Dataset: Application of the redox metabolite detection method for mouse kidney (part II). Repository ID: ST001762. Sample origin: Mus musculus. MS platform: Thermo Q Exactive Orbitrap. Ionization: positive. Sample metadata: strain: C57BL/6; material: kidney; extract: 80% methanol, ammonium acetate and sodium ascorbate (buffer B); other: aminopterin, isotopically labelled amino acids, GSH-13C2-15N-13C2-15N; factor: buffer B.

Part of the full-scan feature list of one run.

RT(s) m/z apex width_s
768 581.042 1.3e5 17
768 618.989 1.2e5 15
768 118.086 9.8e4 44
768 223.096 4.2e4 24
770 810.416 1.5e5 22
770 163.108 1.2e5 20
770 742.881 8.1e4 9
770 626.010 7.5e4 17
770 662.953 6.7e4 15
770 668.969 5.0e4 15
770 239.128 3.6e4 89
772 891.557 9.8e4 9
772 878.853 7.6e4 20
772 686.123 4.1e4 9
772 758.221 3.7e4 9
774 810.507 1.9e5 33
774 743.050 1.1e5 33
774 70.065 4.2e4 13
774 305.251 3.8e4 9
777 115.087 1.9e5 24
779 810.780 1.1e5 26
779 115.095 3.9e4 26
779 372.066 3.9e4 61
781 742.967 9.5e4 28
781 314.147 4.8e4 109
781 254.175 3.5e4 20
781 217.950 3.4e4 15
781 220.177 3.4e4 11
783 810.690 1.8e5 33
783 810.872 6.4e4 22
783 177.123 4.0e4 17
785 147.076 1.2e5 9
785 162.076 1.1e5 9
785 130.050 7.4e4 13
785 202.069 6.8e4 84
785 732.544 6.7e4 13
785 184.920 4.6e4 48
785 169.086 4.3e4 22
785 102.091 3.6e4 13
787 347.229 2.8e5 22
787 428.037 4.0e4 13
787 374.063 3.6e4 35
787 322.295 3.5e4 11
790 357.224 8.6e4 20
790 140.959 5.8e4 174
790 278.269 4.0e4 44
790 179.991 3.7e4 24
790 177.958 3.5e4 22
792 369.250 1.5e5 28
792 396.916 4.6e4 298
792 229.235 3.7e4 31
792 234.134 3.6e4 20
794 289.150 4.3e4 22
794 147.080 4.0e4 24
794 178.903 3.7e4 31
794 758.221 3.6e4 52
796 252.159 7.8e4 539
798 189.135 8.1e4 26
798 154.948 7.2e4 249
798 151.626 5.9e4 24
798 185.117 4.6e4 111
801 357.249 1.6e5 26
801 266.914 5.6e4 142
801 304.899 5.3e4 106
801 212.164 4.8e4 426
801 340.882 4.3e4 81
801 130.050 4.2e4 41
801 201.973 3.6e4 52
801 612.182 3.6e4 17
803 810.599 6.2e4 11
803 144.102 5.4e4 20
805 162.132 7.3e4 22
805 517.429 4.3e4 117
805 254.175 3.8e4 37
805 121.101 3.5e4 15
807 226.904 4.2e4 54
807 294.206 3.4e4 26
809 329.218 8.4e4 24
809 250.892 4.1e4 33
811 182.190 4.3e4 37
811 202.144 3.8e4 13
816 319.161 6.3e4 37
816 288.196 4.0e4 113
818 236.897 6.1e4 326
818 100.024 5.7e4 293
818 221.153 5.1e4 78
818 218.895 4.8e4 267
818 318.900 4.5e4 193
820 325.160 2.8e5 22
820 347.142 1.1e5 20
820 404.175 8.6e4 24
820 277.180 4.8e4 37
820 218.936 4.1e4 79
820 374.063 3.6e4 17
820 156.102 3.6e4 13
820 252.134 3.4e4 15
822 344.892 6.0e4 122
822 487.214 3.9e4 13
822 155.070 3.4e4 15
825 220.920 7.6e4 371
